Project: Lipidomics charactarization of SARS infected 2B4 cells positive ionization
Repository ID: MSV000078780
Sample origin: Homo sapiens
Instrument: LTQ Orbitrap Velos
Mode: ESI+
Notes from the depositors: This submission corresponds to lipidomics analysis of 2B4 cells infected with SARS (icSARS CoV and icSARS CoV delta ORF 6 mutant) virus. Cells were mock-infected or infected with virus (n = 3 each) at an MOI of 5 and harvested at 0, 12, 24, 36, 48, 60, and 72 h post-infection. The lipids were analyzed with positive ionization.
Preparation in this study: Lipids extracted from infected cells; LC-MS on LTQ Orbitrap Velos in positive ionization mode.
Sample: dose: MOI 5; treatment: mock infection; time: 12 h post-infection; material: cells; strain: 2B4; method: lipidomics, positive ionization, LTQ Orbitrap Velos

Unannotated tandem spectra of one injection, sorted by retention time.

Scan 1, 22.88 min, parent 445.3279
m/e	Int. (%)
333.0437	4
345.2349	100
389.2167	18
415.3099	12
427.3234	22
428.9579	11

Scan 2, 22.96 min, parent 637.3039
m/e	Int. (%)
581.2602	100
582.2534	14
607.2846	3
619.5215	4
629.0449	6

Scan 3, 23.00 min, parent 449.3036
m/e	Int. (%)
132.9851	14
139.0325	6
177.1420	7
195.0606	5
196.1579	3
239.0981	44
255.2072	3
294.2868	4
299.2503	16
337.1526	6
343.2889	17
351.3243	4
365.2134	5
367.2016	8
375.1956	5
379.2685	14
383.3185	4
391.1876	9
392.2309	29
393.1939	100
394.1687	3
403.3869	4
405.2622	7
407.2757	5
413.2840	50
414.3062	4
419.2747	21
421.2808	12
430.3780	7
431.3297	46
432.3006	13
433.1263	3
449.3045	25

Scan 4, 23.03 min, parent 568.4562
m/e	Int. (%)
195.0657	22
281.1164	38
310.1531	3
340.2616	4
358.2077	100
550.4713	6
551.4245	5

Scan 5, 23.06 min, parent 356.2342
m/e	Int. (%)
90.0515	6
95.0542	3
132.0375	5
164.0730	8
177.0913	7
180.0546	62
180.7937	4
192.1034	32
193.1075	6
249.2289	5
254.2081	4
299.1602	8
300.1608	100
310.2664	48
312.2883	4
326.2876	3
328.2645	23
338.3050	54
339.2583	5

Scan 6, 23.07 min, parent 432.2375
m/e	Int. (%)
143.0747	4
171.1132	33
172.0821	28
256.2262	4
281.1881	5
288.3038	4
296.3657	4
299.2465	4
300.2137	3
306.2389	4
311.3641	8
312.2758	18
315.2489	8
316.3116	5
317.2627	12
319.0260	4
320.9221	13
322.9297	11
329.3103	6
330.2511	4
341.9975	24
342.9913	41
344.0011	100
345.1381	11
360.4071	4
361.2867	18
362.1659	11
375.2317	19
376.2231	24
385.3320	13
386.3325	17
396.0790	7
397.2511	6
413.4044	19
414.2916	65
415.2355	65

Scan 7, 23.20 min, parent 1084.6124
m/e	Int. (%)
259.1565	4
289.1581	24
493.3211	5
515.5544	5
535.3036	23
573.3651	17
609.5494	6
628.7570	4
703.4251	6
741.3411	10
771.5074	5
777.4409	14
779.6494	7
819.3747	100
820.1257	5
847.4639	5
857.5581	39
859.5687	5
899.7249	5
909.5447	20
910.8932	7
937.5991	7
948.5831	10
951.6572	6
963.5650	7
969.5554	6
971.7623	5
1028.6589	6
1048.0817	5
1048.8728	7
1049.9830	8
1066.1924	24
1067.0208	18
1067.7146	18
1069.2089	5
1075.4323	7

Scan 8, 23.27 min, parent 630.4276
m/e	Int. (%)
155.0290	6
172.0725	30
341.2837	4
342.2669	4
347.1636	11
403.2433	52
459.2902	100
557.2968	5
574.3909	9
595.4207	3
612.5885	6
613.4427	40

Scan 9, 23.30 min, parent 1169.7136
m/e	Int. (%)
307.1949	6
536.5659	11
631.3983	9
661.5312	9
698.5779	15
716.6575	6
820.5057	9
836.7685	4
844.2570	8
857.4462	10
860.6501	11
878.6113	4
881.7200	15
903.5160	12
1017.9892	4
1023.5070	6
1025.9811	4
1026.7494	5
1036.7437	5
1059.3319	6
1081.9596	12
1082.8274	16
1083.7551	19
1093.1299	9
1109.2274	4
1109.9611	12
1118.0609	6
1122.7180	7
1123.5149	6
1130.5841	5
1132.8618	6
1135.0299	9
1139.6198	6
1141.7551	5
1151.8763	100
1152.8839	37

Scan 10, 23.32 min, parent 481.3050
m/e	Int. (%)
369.1915	4
381.2179	100
425.2653	34
435.3332	5
445.3316	21
451.3982	13
463.2473	33
464.3075	5

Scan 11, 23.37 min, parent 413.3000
m/e	Int. (%)
167.1429	51
245.1534	24
271.1687	4
283.1690	4
301.1796	34
339.2314	3
357.2419	100
413.3036	70

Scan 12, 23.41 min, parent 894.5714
m/e	Int. (%)
527.3588	3
543.3215	7
597.2341	12
635.3605	4
653.2772	55
691.3978	14
709.3136	100
709.9293	4
747.4570	25
765.3592	76
803.4937	8
821.3757	7
859.5826	8
876.6678	3
